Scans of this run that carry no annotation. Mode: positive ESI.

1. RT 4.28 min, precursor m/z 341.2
m/z (Th)|Intensity
102.8|14
133.1|10
163.1|11
171.6|11
216.6|10
263.0|11
285.2|10
322.0|10
341.2|100
341.3|10

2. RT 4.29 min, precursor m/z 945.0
m/z (Th)|Intensity
358.9|76
495.2|100
682.0|66
809.1|64
825.4|67
834.7|62
839.1|91
852.7|59
861.2|71
883.5|76

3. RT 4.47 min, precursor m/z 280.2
m/z (Th)|Intensity
81.3|100
139.1|53
141.8|82
212.9|78
218.9|55
245.2|92
250.2|45
251.2|57
257.1|78
278.2|78

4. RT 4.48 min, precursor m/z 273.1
m/z (Th)|Intensity
95.1|17
135.0|19
225.0|23
229.2|17
229.7|22
231.8|19
236.6|18
254.3|20
271.3|17
273.1|100

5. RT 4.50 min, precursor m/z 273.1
m/z (Th)|Intensity
109.2|17
222.2|20
226.1|24
226.9|17
230.1|17
250.1|18
254.9|20
270.7|17
271.3|18
273.1|100

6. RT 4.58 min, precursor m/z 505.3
m/z (Th)|Intensity
131.0|28
227.0|25
250.2|44
278.1|32
295.2|32
327.2|34
366.1|28
413.3|100
460.8|35
505.3|70

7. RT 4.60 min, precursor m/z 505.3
m/z (Th)|Intensity
121.7|17
234.9|21
279.2|19
375.1|28
419.2|17
435.2|16
461.1|23
464.9|20
503.5|23
505.3|100

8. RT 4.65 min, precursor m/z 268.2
m/z (Th)|Intensity
106.8|78
134.0|92
171.1|100
236.6|92
246.0|59
247.3|65
250.2|82
266.2|84
268.1|90
268.2|59

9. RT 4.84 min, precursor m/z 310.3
m/z (Th)|Intensity
122.1|51
136.1|21
187.1|27
204.4|52
242.9|41
295.2|48
308.2|45
310.1|36
310.3|100

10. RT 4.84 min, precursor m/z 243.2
m/z (Th)|Intensity
77.8|88
113.7|9
176.9|100
205.2|31
212.1|88
229.9|79
230.0|74
235.7|9

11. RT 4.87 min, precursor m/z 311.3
m/z (Th)|Intensity
121.0|74
195.5|45
199.0|43
218.1|72
235.1|58
293.2|49
296.3|62
309.2|54
311.2|100
311.3|93

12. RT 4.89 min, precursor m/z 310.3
m/z (Th)|Intensity
115.6|20
120.4|13
158.1|17
184.0|10
185.2|21
222.2|20
247.9|13
308.1|17
308.2|17
310.3|100

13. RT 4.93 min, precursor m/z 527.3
m/z (Th)|Intensity
160.0|16
168.1|17
302.2|16
333.0|18
376.9|15
399.9|15
413.3|16
425.9|16
527.3|100
527.4|15

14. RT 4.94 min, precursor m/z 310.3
m/z (Th)|Intensity
135.1|25
197.1|21
234.0|19
245.1|26
255.1|19
271.3|36
301.2|28
310.2|20
310.3|26
310.3|100

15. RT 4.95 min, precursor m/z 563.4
m/z (Th)|Intensity
92.6|10
187.9|11
224.5|10
283.1|11
487.3|13
524.4|10
539.3|14
558.2|10
563.3|9
563.4|100

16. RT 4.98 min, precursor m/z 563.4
m/z (Th)|Intensity
118.8|17
255.1|17
257.0|15
310.3|25
311.2|19
327.4|17
329.2|19
469.3|14
495.3|14
563.4|100

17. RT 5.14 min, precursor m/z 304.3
m/z (Th)|Intensity
118.1|18
204.8|22
235.7|17
238.1|17
245.9|14
246.4|16
256.3|14
259.9|14
304.2|14
304.3|100

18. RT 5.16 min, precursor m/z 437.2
m/z (Th)|Intensity
178.1|27
299.2|32
311.2|23
323.3|40
366.9|27
388.3|34
434.7|36
435.2|52
435.3|30
437.2|100

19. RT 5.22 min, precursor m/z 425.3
m/z (Th)|Intensity
83.4|29
121.1|36
149.1|35
226.1|31
246.1|27
288.9|29
313.2|30
423.2|100
425.3|30
425.3|29

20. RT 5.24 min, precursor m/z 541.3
m/z (Th)|Intensity
240.9|43
276.1|49
330.9|29
336.1|34
498.5|40
503.8|49
505.8|42
539.2|30
541.3|100
541.3|48

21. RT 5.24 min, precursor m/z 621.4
m/z (Th)|Intensity
136.8|17
278.9|11
279.2|12
313.2|11
384.0|13
440.8|16
554.1|14
590.6|11
621.2|11
621.4|100

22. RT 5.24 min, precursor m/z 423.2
m/z (Th)|Intensity
161.0|37
207.1|41
289.8|37
341.2|50
355.1|32
403.2|36
405.2|45
418.2|42
421.1|35
423.2|100

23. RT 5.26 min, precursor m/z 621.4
m/z (Th)|Intensity
271.0|8
284.9|9
352.9|9
389.2|8
450.7|10
494.2|9
519.0|8
522.0|8
526.8|9
621.4|100

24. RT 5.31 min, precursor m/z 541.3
m/z (Th)|Intensity
143.1|27
276.0|24
288.9|31
308.1|23
409.2|22
454.0|31
500.7|32
539.2|22
541.2|20
541.3|100

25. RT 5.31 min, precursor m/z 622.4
m/z (Th)|Intensity
220.1|33
283.7|23
372.9|40
427.9|27
538.4|32
539.6|22
540.3|37
619.5|37
622.4|38
622.4|100

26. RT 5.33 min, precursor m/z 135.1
m/z (Th)|Intensity
118.0|29
135.1|100

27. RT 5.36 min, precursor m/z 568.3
m/z (Th)|Intensity
156.0|12
294.9|11
368.9|11
430.9|11
437.2|100
437.3|11
438.2|17
441.2|13
510.1|13
565.9|13

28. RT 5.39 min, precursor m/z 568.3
m/z (Th)|Intensity
216.9|48
250.3|61
362.9|40
407.6|56
435.2|46
437.2|100
438.2|80
439.2|51
521.2|51
537.4|42

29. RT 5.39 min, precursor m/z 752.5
m/z (Th)|Intensity
269.0|13
273.1|12
301.2|14
335.2|16
335.2|13
369.5|12
437.2|100
438.2|13
471.1|12
496.8|13

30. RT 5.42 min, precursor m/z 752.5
m/z (Th)|Intensity
124.7|33
127.8|23
134.0|27
264.6|23
437.2|100
438.2|37
439.2|25
440.6|23
661.9|25
752.4|22

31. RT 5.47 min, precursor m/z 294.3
m/z (Th)|Intensity
133.9|25
197.2|30
237.2|20
251.5|24
254.0|27
257.2|21
279.2|31
292.2|17
294.2|22
294.3|100

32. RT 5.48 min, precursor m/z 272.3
m/z (Th)|Intensity
103.1|64
211.2|44
217.2|62
224.4|35
228.2|79
229.4|7
238.5|8
270.1|51
272.3|100

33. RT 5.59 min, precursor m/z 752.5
m/z (Th)|Intensity
227.0|41
242.9|24
303.1|40
337.3|25
338.3|24
340.3|27
436.2|27
437.2|100
438.2|50
642.8|27

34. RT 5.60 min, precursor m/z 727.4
m/z (Th)|Intensity
326.3|30
338.3|27
414.8|27
441.2|27
516.1|29
551.3|47
655.3|30
668.4|36
679.0|31
727.4|100

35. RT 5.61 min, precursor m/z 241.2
m/z (Th)|Intensity
85.2|19
134.9|23
153.2|23
205.2|29
219.5|19
222.2|22
225.9|20
226.2|24
241.1|25
241.2|100

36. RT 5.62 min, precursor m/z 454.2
m/z (Th)|Intensity
223.1|36
236.1|31
242.9|39
276.9|40
277.1|36
382.9|37
419.2|27
429.2|30
452.3|27
454.2|100

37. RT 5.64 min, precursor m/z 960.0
m/z (Th)|Intensity
114.4|20
313.2|18
617.1|18
652.1|20
782.9|21
797.8|19
907.5|19
924.7|20
931.0|17
960.0|100

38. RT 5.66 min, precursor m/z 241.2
m/z (Th)|Intensity
123.1|32
135.6|22
144.0|32
187.2|22
239.1|33
241.2|100
241.4|18
241.6|18

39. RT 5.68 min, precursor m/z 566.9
m/z (Th)|Intensity
188.1|47
295.0|65
338.3|47
362.9|100
430.9|43
460.1|48
488.9|37
499.2|51
564.9|42
566.5|71

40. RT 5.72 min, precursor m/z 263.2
m/z (Th)|Intensity
86.0|48
164.7|37
172.1|37
221.1|39
222.2|32
247.1|35
259.5|28
261.1|100
261.2|41
263.1|47

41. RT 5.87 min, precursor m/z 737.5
m/z (Th)|Intensity
171.0|9
227.0|21
410.9|11
417.8|11
504.8|10
537.1|12
628.1|10
671.2|10
737.5|100
737.6|11

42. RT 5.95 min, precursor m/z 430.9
m/z (Th)|Intensity
177.8|6
227.0|100
251.2|27
357.9|6
362.9|23
378.2|36
429.1|15
431.0|14
431.2|37
431.3|10

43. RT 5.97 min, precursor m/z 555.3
m/z (Th)|Intensity
78.6|19
180.0|23
285.2|21
289.2|100
290.2|23
299.2|20
332.2|19
350.9|29
536.5|27
538.5|24

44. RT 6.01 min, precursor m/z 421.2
m/z (Th)|Intensity
98.9|20
229.2|20
288.9|20
289.2|23
313.2|19
331.2|25
379.2|23
406.2|19
419.3|23
421.2|100

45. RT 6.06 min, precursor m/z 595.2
m/z (Th)|Intensity
177.0|29
227.0|100
306.9|27
356.9|42
370.3|40
475.1|27
540.1|32
564.9|49
595.3|31
595.4|63

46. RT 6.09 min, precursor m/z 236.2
m/z (Th)|Intensity
79.9|11
90.1|100
135.1|85
169.0|63
193.1|67
207.3|26
219.1|54
236.2|65
236.2|52

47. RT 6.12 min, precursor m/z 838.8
m/z (Th)|Intensity
226.9|100
227.9|26
397.3|29
566.9|30
570.1|28
601.9|31
634.9|36
688.0|31
772.5|32
793.9|38

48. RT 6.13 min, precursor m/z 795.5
m/z (Th)|Intensity
216.9|57
314.9|43
389.3|48
442.4|48
477.2|48
541.1|42
733.7|42
790.9|44
795.5|100
795.6|43

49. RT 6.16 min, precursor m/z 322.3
m/z (Th)|Intensity
123.1|27
128.1|29
200.2|25
201.1|26
203.5|26
210.3|35
215.1|27
222.1|26
322.3|100
322.6|24

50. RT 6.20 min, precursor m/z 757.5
m/z (Th)|Intensity
198.0|21
226.9|18
319.2|21
409.2|18
420.9|33
434.0|17
481.6|18
563.8|18
624.8|19
757.5|100

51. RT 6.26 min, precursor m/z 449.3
m/z (Th)|Intensity
181.0|25
209.6|28
217.9|48
300.2|39
431.4|38
447.3|25
447.3|26
449.2|27
449.3|100
449.3|34

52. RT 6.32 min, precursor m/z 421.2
m/z (Th)|Intensity
102.3|12
193.1|12
273.4|19
288.9|13
308.9|15
321.1|15
419.2|20
419.3|17
421.1|28
421.2|100

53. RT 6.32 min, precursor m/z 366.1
m/z (Th)|Intensity
184.2|12
252.1|96
255.1|85
281.2|100
284.1|77
317.2|77
331.3|79
363.2|29
364.2|88
366.1|90

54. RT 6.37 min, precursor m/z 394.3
m/z (Th)|Intensity
169.1|16
279.2|16
281.2|16
284.1|14
324.9|15
331.1|20
392.3|80
394.1|15
394.2|15
394.3|100

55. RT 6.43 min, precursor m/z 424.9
m/z (Th)|Intensity
222.2|24
273.0|42
285.2|30
288.9|39
313.2|29
315.2|100
316.6|35
368.2|32
424.8|47
425.3|37

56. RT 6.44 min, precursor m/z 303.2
m/z (Th)|Intensity
95.9|39
185.9|46
203.1|32
237.1|33
267.6|40
285.2|40
301.1|100
303.2|33
303.2|74
303.2|40

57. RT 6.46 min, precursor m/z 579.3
m/z (Th)|Intensity
114.9|10
144.8|10
204.0|7
259.1|9
301.1|8
301.1|100
302.1|22
356.0|9
361.0|8
394.2|10

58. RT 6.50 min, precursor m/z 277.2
m/z (Th)|Intensity
132.3|32
146.9|23
149.0|30
149.0|100
151.2|14
228.9|23
275.2|12
277.1|21
277.1|19
277.2|13

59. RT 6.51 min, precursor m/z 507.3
m/z (Th)|Intensity
140.1|28
226.9|35
235.1|26
275.1|22
370.0|28
433.7|34
439.2|23
505.3|23
507.2|32
507.3|100

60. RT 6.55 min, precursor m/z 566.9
m/z (Th)|Intensity
159.0|93
165.3|42
171.1|52
235.1|34
299.2|56
362.9|100
430.9|88
499.1|34
529.0|35
529.3|41

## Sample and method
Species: Homo sapiens
Instrument: maXis
Preparation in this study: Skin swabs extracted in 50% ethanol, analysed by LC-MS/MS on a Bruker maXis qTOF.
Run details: time: day 10; material: facial skin swab
Data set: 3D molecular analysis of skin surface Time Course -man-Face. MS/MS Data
